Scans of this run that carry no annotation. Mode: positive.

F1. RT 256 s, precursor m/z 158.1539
strong (>30%): 102.0909 158.1548
medium (5-30%): 57.0701 59.0495
weak (<5%): 53.0026 95.0855 98.0960 117.1014

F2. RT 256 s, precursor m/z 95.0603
strong (>30%): 53.9977 54.0342
medium (5-30%): 95.0606

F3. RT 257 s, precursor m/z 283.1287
strong (>30%): 84.0443 109.0643 130.0500 137.0589
medium (5-30%): 67.0543 84.0809 91.0542 94.0415 129.0653 147.0767 154.0866 178.0856 178.1213
weak (<5%): 81.0702 95.0494

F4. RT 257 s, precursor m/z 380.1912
strong (>30%): 81.0696 123.1167 169.1223 187.1325
medium (5-30%): 55.0546 67.0543 69.0699 79.0544 89.0603 109.1012 113.0600 127.1116 151.1116
weak (<5%): 169.9139 235.9671

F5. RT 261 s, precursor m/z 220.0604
strong (>30%): 91.0544 118.0653 146.0602 174.0552 192.0650 220.0595
medium (5-30%): 62.9294 89.0389 115.0542 116.0499 117.0573 119.0497 145.0644 160.0389 173.0469 187.8831 196.8825
weak (<5%): 65.0386 134.0595 162.0550 210.8997

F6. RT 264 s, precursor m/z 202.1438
strong (>30%): 100.0753 156.1384
medium (5-30%): 55.0546 56.0497 57.0700 70.0654 102.0909 202.1447

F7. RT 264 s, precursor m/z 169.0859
strong (>30%): 69.0335 109.0645 111.0441 123.0805 127.0750 169.0851
medium (5-30%): 55.0543 67.0544 79.0544 81.0698 85.0650 99.0802 100.0752 128.1070 151.0747
weak (<5%): 91.0543 151.1117

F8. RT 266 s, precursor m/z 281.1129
strong (>30%): 53.0390 68.0497 84.0445 107.0489 170.0443
medium (5-30%): 51.0233 56.0499 79.0539 95.0486 114.0553 130.0502 142.0497 152.0712 236.0914
weak (<5%): 77.0382 105.0449 124.0397

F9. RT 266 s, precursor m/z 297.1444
strong (>30%): 84.0810 134.0963 192.1026 239.1375
medium (5-30%): 56.0497 67.0544 80.0492 82.0653 94.0648 106.0652 118.0652 146.0969 148.1120 150.0916 175.1230 197.1289 209.1273 237.1225 251.1388 255.1339 279.1341
weak (<5%): 132.0809 174.0923

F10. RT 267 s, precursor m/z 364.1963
strong (>30%): 93.0700 95.0854 107.0855 135.1168 153.1277
medium (5-30%): 53.0390 55.0548 57.0701 67.0544 69.0700 73.0282 79.0544 81.0696 85.0286 91.0542 95.0126 105.0700 109.1012 113.0236 141.0177 171.1389
weak (<5%): 65.0386 159.0300 265.1448 293.1364

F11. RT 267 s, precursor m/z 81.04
strong (>30%): 53.9977 54.0343

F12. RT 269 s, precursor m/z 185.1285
strong (>30%): 98.0601 126.0915
medium (5-30%): 70.0654 100.0753 125.1076 143.1185 185.1290

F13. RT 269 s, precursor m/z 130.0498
strong (>30%): 84.0445
medium (5-30%): 56.0497 130.0502

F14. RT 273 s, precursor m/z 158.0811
strong (>30%): 55.0548 83.0493
medium (5-30%): 140.1075
weak (<5%): 86.0604 102.0910

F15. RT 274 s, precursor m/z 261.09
strong (>30%): 98.0601
medium (5-30%): 55.0183 70.0650 76.0213 122.0267 164.0375
weak (<5%): 84.0443

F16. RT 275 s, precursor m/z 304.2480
strong (>30%): 69.0701 85.0287 111.1165
medium (5-30%): 55.0544 60.0811 199.1687
weak (<5%): 53.0024

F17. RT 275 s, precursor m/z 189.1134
strong (>30%): 66.0341 107.0603 148.0867 189.1128

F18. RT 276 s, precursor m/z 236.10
strong (>30%): 189.8798 212.8978
medium (5-30%): 62.9294 64.9275
weak (<5%): 98.0601 144.0652 171.8688

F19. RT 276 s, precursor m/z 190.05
strong (>30%): 162.0551 190.0488
medium (5-30%): 72.0810 89.0387 116.0497
weak (<5%): 134.0594 144.1016 149.0236

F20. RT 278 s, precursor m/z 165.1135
strong (>30%): 66.0342 107.0604 124.0868 148.0869 165.1131
medium (5-30%): 83.0600

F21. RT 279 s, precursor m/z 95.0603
strong (>30%): 53.9978 54.0343
medium (5-30%): 95.0602

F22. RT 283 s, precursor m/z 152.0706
strong (>30%): 152.0712
medium (5-30%): 59.0493 106.0650 108.0804 110.0600 124.0762
weak (<5%): 53.0389 65.0387 69.0699 103.9172 107.0730 134.0964

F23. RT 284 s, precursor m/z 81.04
strong (>30%): 53.9977 54.0342

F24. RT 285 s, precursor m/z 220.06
strong (>30%): 56.0498 84.0444 88.0392 130.0500 187.8828
medium (5-30%): 62.9294 91.0543 112.0397 196.8819 210.8998 220.0626
weak (<5%): 146.0603 192.0650

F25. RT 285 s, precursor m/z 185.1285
strong (>30%): 98.0602 126.0916
medium (5-30%): 69.0335 70.0650 125.1077 143.1184 185.1290
weak (<5%): 100.0754

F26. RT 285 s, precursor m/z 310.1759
strong (>30%): 84.0445 91.0543 130.0501
medium (5-30%): 56.0499 83.0600 85.0286 129.0655 136.0753 147.0767 247.1073 248.0905 265.1200

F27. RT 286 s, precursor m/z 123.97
strong (>30%): 82.9452 83.0599
medium (5-30%): 80.0497 96.0442

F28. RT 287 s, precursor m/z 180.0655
strong (>30%): 105.0334
medium (5-30%): 53.0390 130.0499

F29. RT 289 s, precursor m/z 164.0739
strong (>30%): 100.0754
medium (5-30%): 58.0655 100.0241 104.0529 118.0348

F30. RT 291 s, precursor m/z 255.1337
strong (>30%): 84.0443 84.0809 130.0502 150.0913 213.1241 255.1344
medium (5-30%): 56.0497 67.0544 81.0335 109.0288 122.0958 126.0916 130.0867 167.1172 195.1024
weak (<5%): 96.0442 209.1274

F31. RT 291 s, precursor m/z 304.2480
strong (>30%): 69.0700 111.1163
medium (5-30%): 53.0027 55.0547 85.0286 199.1684

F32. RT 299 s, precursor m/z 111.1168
strong (>30%): 55.0544 69.0701
medium (5-30%): 53.0023 67.0544 83.0599

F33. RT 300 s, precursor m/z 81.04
strong (>30%): 53.9978 54.0343

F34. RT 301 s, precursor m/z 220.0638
strong (>30%): 56.0498 84.0443 88.0392 130.0500
medium (5-30%): 112.0394 178.0540
weak (<5%): 74.0238 81.0571

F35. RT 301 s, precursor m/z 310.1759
strong (>30%): 84.0444 91.0543 130.0501
medium (5-30%): 83.0600 85.0286 129.0655 136.0754 147.0767 248.0897 265.1203
weak (<5%): 56.0498 247.1079

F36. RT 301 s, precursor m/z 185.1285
strong (>30%): 98.0601 126.0915
medium (5-30%): 70.0650 100.0755 125.1076 143.1182 185.1291
weak (<5%): 69.0335

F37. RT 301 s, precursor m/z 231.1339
strong (>30%): 84.0809 126.0915
medium (5-30%): 162.0549 190.0510
weak (<5%): 116.0496 213.1249

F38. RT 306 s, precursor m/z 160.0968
strong (>30%): 72.0811 86.0597
medium (5-30%): 55.0543 87.0441 100.0756 114.0911
weak (<5%): 57.0700 142.0865

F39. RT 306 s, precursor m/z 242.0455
strong (>30%): 139.0237 152.0322 201.0075
medium (5-30%): 124.0880 155.1315

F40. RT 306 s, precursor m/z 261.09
strong (>30%): 84.0810 98.0602
medium (5-30%): 55.0184 70.0649 122.0268 156.1022
weak (<5%): 144.0816

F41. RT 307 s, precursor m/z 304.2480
strong (>30%): 69.0700 111.1164
medium (5-30%): 53.0027 55.0547 199.1689
weak (<5%): 85.0287

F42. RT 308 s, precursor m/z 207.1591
strong (>30%): 57.0702 89.0596
medium (5-30%): 55.0547 83.0600 83.0858 101.0964 124.0435 124.0867 133.0859 148.0870 151.0959 165.1125
weak (<5%): 66.0340 86.0430 122.1509 189.9494

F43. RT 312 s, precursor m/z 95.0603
strong (>30%): 53.9978 54.0343
medium (5-30%): 95.0602
weak (<5%): 68.0496

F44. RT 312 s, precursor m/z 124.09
strong (>30%): 124.0867
medium (5-30%): 82.9452 83.0599 96.0442
weak (<5%): 50.9682

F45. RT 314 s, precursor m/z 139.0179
strong (>30%): 56.9652
medium (5-30%): 111.0553

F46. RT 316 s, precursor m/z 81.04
strong (>30%): 53.9978 54.0343

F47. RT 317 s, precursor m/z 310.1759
strong (>30%): 84.0445 91.0543 130.0501
medium (5-30%): 83.0600 129.0653 136.0754 147.0767 248.0904 265.1199
weak (<5%): 56.0498 85.0287 247.1071

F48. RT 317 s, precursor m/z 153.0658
strong (>30%): 92.0496 108.0440 153.0651
medium (5-30%): 53.0389 67.0179 80.0497 111.0808

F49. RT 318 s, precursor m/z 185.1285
strong (>30%): 98.0601 126.0915
medium (5-30%): 69.0334 70.0649 125.1076 143.1184 185.1289
weak (<5%): 100.0754

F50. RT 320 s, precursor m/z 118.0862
strong (>30%): 58.0655 76.0758 100.0753
medium (5-30%): 72.0444 118.0858

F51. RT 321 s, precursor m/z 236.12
strong (>30%): 189.8797 212.8978
medium (5-30%): 62.9293 64.9274 171.8690 236.1221

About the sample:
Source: Homo sapiens
Mass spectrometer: Q Exactive
Sample: material: urine; extract: chloroform/methanol/water (1:3:1); clinical group: resistant hypertension patients; smoking: NonSmoker; method: pHILIC, Q Exactive, positive mode MS/MS
Study: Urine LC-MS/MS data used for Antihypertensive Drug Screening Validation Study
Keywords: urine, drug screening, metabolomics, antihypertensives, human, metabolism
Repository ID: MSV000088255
